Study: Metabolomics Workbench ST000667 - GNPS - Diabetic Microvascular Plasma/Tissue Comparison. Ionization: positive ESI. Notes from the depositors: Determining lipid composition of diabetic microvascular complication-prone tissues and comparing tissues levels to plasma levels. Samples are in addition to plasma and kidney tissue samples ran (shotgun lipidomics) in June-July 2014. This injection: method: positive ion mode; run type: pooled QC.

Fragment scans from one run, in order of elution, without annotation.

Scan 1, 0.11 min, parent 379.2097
| mz | relative abundance |
| :-: | :-: |
| 149.0242 | 107 |
| 154.9321 | 117 |
| 172.9431 | 120 |
| 196.9397 | 62 |
| 214.9537 | 999 |
| 232.9647 | 223 |
| 256.9663 | 297 |
| 257.0038 | 62 |
| 258.9517 | 206 |
| 258.9679 | 77 |
| 274.9737 | 116 |
| 275.0126 | 130 |
| 276.9609 | 131 |
| 318.9894 | 67 |

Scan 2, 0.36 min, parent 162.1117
| mz | relative abundance |
| :-: | :-: |
| 57.0333 | 30 |
| 58.0625 | 94 |
| 59.0744 | 30 |
| 60.0788 | 149 |
| 60.0881 | 61 |
| 61.0676 | 41 |
| 85.0251 | 215 |
| 102.0871 | 358 |
| 103.0325 | 349 |
| 120.9612 | 999 |

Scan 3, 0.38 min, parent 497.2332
| mz | relative abundance |
| :-: | :-: |
| 136.9399 | 313 |
| 218.9428 | 213 |
| 234.9171 | 154 |
| 300.9454 | 87 |
| 316.9203 | 319 |
| 332.8939 | 64 |
| 398.9218 | 91 |
| 414.8962 | 22 |
| 436.9823 | 7 |
| 497.2340 | 999 |

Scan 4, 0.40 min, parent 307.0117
| mz | relative abundance |
| :-: | :-: |
| 112.8953 | 128 |
| 114.8927 | 65 |
| 116.8900 | 8 |
| 150.9742 | 27 |
| 166.9509 | 120 |
| 172.8551 | 7 |
| 207.0155 | 16 |
| 208.9731 | 11 |
| 209.0187 | 24 |
| 209.0582 | 8 |
| 224.9961 | 22 |
| 225.0543 | 14 |
| 246.8419 | 12 |
| 307.0132 | 999 |

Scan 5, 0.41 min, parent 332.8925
| mz | relative abundance |
| :-: | :-: |
| 136.9400 | 999 |
| 234.9166 | 651 |
| 332.8942 | 172 |

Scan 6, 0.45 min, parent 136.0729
| mz | relative abundance |
| :-: | :-: |
| 65.0428 | 72 |
| 68.9812 | 14 |
| 78.0456 | 29 |
| 92.0631 | 47 |
| 108.0861 | 85 |
| 109.0095 | 128 |
| 109.0220 | 17 |
| 136.0739 | 999 |

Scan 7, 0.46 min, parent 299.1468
| mz | relative abundance |
| :-: | :-: |
| 69.0363 | 304 |
| 107.0872 | 460 |
| 129.0569 | 282 |
| 130.9377 | 777 |
| 135.0814 | 766 |
| 136.0834 | 329 |
| 165.0757 | 634 |
| 187.0010 | 999 |
| 217.0177 | 588 |
| 238.9253 | 687 |
| 238.9978 | 510 |
| 243.0612 | 372 |
| 264.1263 | 309 |
| 282.1414 | 325 |

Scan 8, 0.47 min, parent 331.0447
| mz | relative abundance |
| :-: | :-: |
| 124.0080 | 37 |
| 136.9418 | 41 |
| 166.9489 | 93 |
| 181.0626 | 58 |
| 183.0410 | 41 |
| 207.0450 | 93 |
| 225.0546 | 219 |
| 232.9916 | 43 |
| 243.0639 | 74 |
| 251.0335 | 125 |
| 269.0434 | 217 |
| 270.9488 | 552 |
| 287.0553 | 254 |
| 331.0453 | 999 |

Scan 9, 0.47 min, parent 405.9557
| mz | relative abundance |
| :-: | :-: |
| 105.0701 | 43 |
| 106.0722 | 28 |
| 121.0669 | 45 |
| 196.0435 | 32 |
| 214.0480 | 50 |
| 256.0216 | 31 |
| 258.0370 | 36 |
| 284.0176 | 62 |
| 302.0291 | 154 |
| 346.0192 | 999 |
| 361.9620 | 50 |
| 368.0092 | 50 |
| 388.1830 | 101 |
| 405.9535 | 579 |

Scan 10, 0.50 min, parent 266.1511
| mz | relative abundance |
| :-: | :-: |
| 105.0736 | 15 |
| 107.0846 | 25 |
| 108.0932 | 20 |
| 131.0866 | 6 |
| 133.0647 | 122 |
| 135.0820 | 70 |
| 136.0847 | 34 |
| 161.0653 | 47 |
| 161.0966 | 19 |
| 180.0855 | 26 |
| 231.1503 | 52 |
| 249.1110 | 186 |
| 249.1945 | 8 |
| 266.1503 | 999 |

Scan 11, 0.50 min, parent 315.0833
| mz | relative abundance |
| :-: | :-: |
| 59.0633 | 233 |
| 135.0450 | 38 |
| 136.9437 | 59 |
| 174.0890 | 69 |
| 227.1265 | 49 |
| 232.9910 | 624 |
| 233.0337 | 41 |
| 243.1097 | 82 |
| 254.8924 | 34 |
| 254.9734 | 274 |
| 255.1243 | 69 |
| 287.1424 | 55 |
| 297.1203 | 70 |
| 315.0853 | 999 |

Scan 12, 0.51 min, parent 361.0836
| mz | relative abundance |
| :-: | :-: |
| 112.8951 | 120 |
| 120.9659 | 125 |
| 136.9393 | 242 |
| 136.9756 | 310 |
| 240.9869 | 626 |
| 258.9960 | 231 |
| 274.9049 | 100 |
| 278.9519 | 999 |
| 279.0668 | 151 |
| 300.0284 | 157 |
| 301.0026 | 105 |
| 301.0413 | 230 |
| 344.0178 | 252 |
| 361.0872 | 866 |

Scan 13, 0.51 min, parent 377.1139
| mz | relative abundance |
| :-: | :-: |
| 98.9788 | 77 |
| 136.9400 | 212 |
| 136.9785 | 148 |
| 196.9248 | 83 |
| 197.0845 | 102 |
| 214.9561 | 63 |
| 256.9640 | 999 |
| 274.9767 | 380 |
| 278.9531 | 289 |
| 294.9305 | 770 |
| 316.9794 | 71 |
| 317.0147 | 139 |
| 317.0613 | 82 |
| 317.1125 | 94 |

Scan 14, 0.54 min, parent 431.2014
| mz | relative abundance |
| :-: | :-: |
| 116.9662 | 142 |
| 119.0828 | 86 |
| 133.0670 | 999 |
| 135.0759 | 122 |
| 195.0333 | 293 |
| 237.0822 | 661 |
| 272.9413 | 87 |
| 279.1196 | 88 |
| 297.1326 | 469 |
| 333.0701 | 192 |
| 370.9989 | 227 |
| 371.0223 | 152 |
| 391.9799 | 104 |
| 394.9750 | 704 |

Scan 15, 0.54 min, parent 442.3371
| mz | relative abundance |
| :-: | :-: |
| 59.0517 | 105 |
| 117.0921 | 115 |
| 175.1331 | 177 |
| 195.0335 | 25 |
| 219.1712 | 26 |
| 233.1744 | 95 |
| 291.2116 | 42 |
| 389.2619 | 29 |
| 405.9517 | 23 |
| 405.9709 | 26 |
| 425.3084 | 999 |
| 442.3352 | 775 |

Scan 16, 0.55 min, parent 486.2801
| mz | relative abundance |
| :-: | :-: |
| 83.0870 | 33 |
| 100.1135 | 312 |
| 105.0768 | 39 |
| 302.0226 | 27 |
| 321.1200 | 28 |
| 346.0204 | 206 |
| 371.2182 | 46 |
| 387.1812 | 132 |
| 425.9590 | 57 |
| 433.2955 | 62 |
| 451.3411 | 59 |
| 469.2018 | 43 |
| 469.3428 | 171 |
| 486.2840 | 999 |

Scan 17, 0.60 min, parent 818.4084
| mz | relative abundance |
| :-: | :-: |
| 119.0859 | 113 |
| 135.0804 | 30 |
| 281.1378 | 59 |
| 387.1790 | 222 |
| 404.2049 | 132 |
| 415.2103 | 999 |
| 432.2368 | 474 |
| 818.4052 | 195 |

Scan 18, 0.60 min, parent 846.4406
| mz | relative abundance |
| :-: | :-: |
| 119.0863 | 143 |
| 135.0810 | 60 |
| 281.1386 | 137 |
| 295.1177 | 39 |
| 397.2004 | 39 |
| 413.8840 | 22 |
| 415.2100 | 999 |
| 432.2366 | 442 |
| 846.4379 | 144 |

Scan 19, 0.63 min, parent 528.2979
| mz | relative abundance |
| :-: | :-: |
| 114.0903 | 47 |
| 119.0869 | 471 |
| 133.0855 | 39 |
| 135.0802 | 152 |
| 274.0534 | 52 |
| 281.1378 | 116 |
| 327.2048 | 97 |
| 394.0753 | 34 |
| 405.9477 | 34 |
| 415.2122 | 999 |
| 453.1642 | 42 |
| 454.1720 | 104 |
| 468.1307 | 98 |
| 528.2947 | 269 |

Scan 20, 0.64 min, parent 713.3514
| mz | relative abundance |
| :-: | :-: |
| 135.0444 | 163 |
| 299.1505 | 999 |
| 415.2164 | 22 |
| 416.2157 | 36 |
| 453.1668 | 69 |
| 713.3513 | 193 |

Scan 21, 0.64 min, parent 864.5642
| mz | relative abundance |
| :-: | :-: |
| 119.0869 | 115 |
| 279.1161 | 103 |
| 415.2102 | 875 |
| 416.2146 | 606 |
| 417.2174 | 454 |
| 431.2090 | 107 |
| 432.2420 | 606 |
| 433.2343 | 406 |
| 434.2457 | 127 |
| 437.1969 | 999 |
| 450.2773 | 131 |
| 453.1582 | 336 |
| 454.1732 | 130 |
| 864.5652 | 91 |

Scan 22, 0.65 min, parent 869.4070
| mz | relative abundance |
| :-: | :-: |
| 453.1669 | 460 |
| 454.1708 | 663 |
| 455.1682 | 999 |

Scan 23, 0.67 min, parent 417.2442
| mz | relative abundance |
| :-: | :-: |
| 91.0553 | 23 |
| 119.0862 | 999 |
| 120.0894 | 664 |
| 121.0922 | 171 |
| 133.0657 | 24 |
| 134.0678 | 20 |
| 135.0805 | 75 |
| 136.0832 | 64 |
| 137.0858 | 26 |
| 283.1427 | 31 |

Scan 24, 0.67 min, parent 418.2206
| mz | relative abundance |
| :-: | :-: |
| 107.0892 | 24 |
| 118.0718 | 21 |
| 119.0854 | 579 |
| 120.0890 | 500 |
| 121.0927 | 152 |
| 133.0654 | 28 |
| 135.0792 | 99 |
| 136.0827 | 55 |
| 137.0881 | 27 |
| 249.1180 | 34 |
| 267.1203 | 27 |
| 283.1394 | 19 |
| 401.1982 | 29 |
| 418.2184 | 999 |

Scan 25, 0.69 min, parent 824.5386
| mz | relative abundance |
| :-: | :-: |
| 119.0861 | 83 |
| 135.0797 | 26 |
| 281.1413 | 51 |
| 397.1957 | 22 |
| 409.1662 | 70 |
| 410.1674 | 56 |
| 410.1976 | 22 |
| 410.2947 | 28 |
| 415.2103 | 801 |
| 432.2366 | 362 |
| 437.1920 | 921 |
| 438.1947 | 999 |
| 453.1703 | 91 |
| 454.1662 | 71 |

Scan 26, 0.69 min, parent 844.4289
| mz | relative abundance |
| :-: | :-: |
| 119.0861 | 142 |
| 135.0796 | 39 |
| 279.1251 | 40 |
| 281.1374 | 61 |
| 395.1836 | 45 |
| 413.1936 | 264 |
| 415.2101 | 999 |
| 430.2224 | 260 |
| 432.2380 | 510 |
| 453.1632 | 41 |
| 454.1595 | 22 |
| 454.1861 | 27 |
| 782.2158 | 22 |
| 844.4263 | 168 |

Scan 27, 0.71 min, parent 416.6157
| mz | relative abundance |
| :-: | :-: |
| 91.0552 | 30 |
| 107.0865 | 27 |
| 119.0861 | 999 |
| 120.0893 | 621 |
| 133.0646 | 25 |
| 135.0805 | 103 |
| 136.0840 | 64 |
| 281.1360 | 20 |
| 282.1407 | 34 |

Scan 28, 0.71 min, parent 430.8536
| mz | relative abundance |
| :-: | :-: |
| 111.0464 | 197 |
| 119.0847 | 952 |
| 133.0664 | 825 |
| 135.0828 | 544 |
| 147.0676 | 170 |
| 263.1296 | 228 |
| 279.1172 | 704 |
| 377.2802 | 182 |
| 377.3035 | 91 |
| 395.1840 | 465 |
| 412.2855 | 95 |
| 413.2028 | 999 |
| 414.1905 | 286 |
| 415.2036 | 191 |

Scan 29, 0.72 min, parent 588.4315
| mz | relative abundance |
| :-: | :-: |
| 89.0615 | 24 |
| 133.0860 | 64 |
| 174.0821 | 21 |
| 177.1140 | 26 |
| 221.1361 | 30 |
| 415.2097 | 32 |
| 438.1933 | 48 |
| 454.1653 | 36 |
| 459.2742 | 116 |
| 468.1330 | 23 |
| 528.1038 | 22 |
| 528.1560 | 83 |
| 571.4017 | 248 |
| 588.4271 | 999 |

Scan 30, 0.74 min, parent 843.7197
| mz | relative abundance |
| :-: | :-: |
| 415.2131 | 448 |
| 416.2156 | 203 |
| 428.2161 | 218 |
| 429.2354 | 207 |
| 429.2912 | 304 |
| 432.2333 | 214 |
| 437.1989 | 368 |
| 453.1663 | 999 |
| 455.1649 | 419 |
| 456.1660 | 570 |
| 457.1877 | 267 |
| 474.2684 | 288 |
| 475.2688 | 179 |
| 783.1934 | 263 |
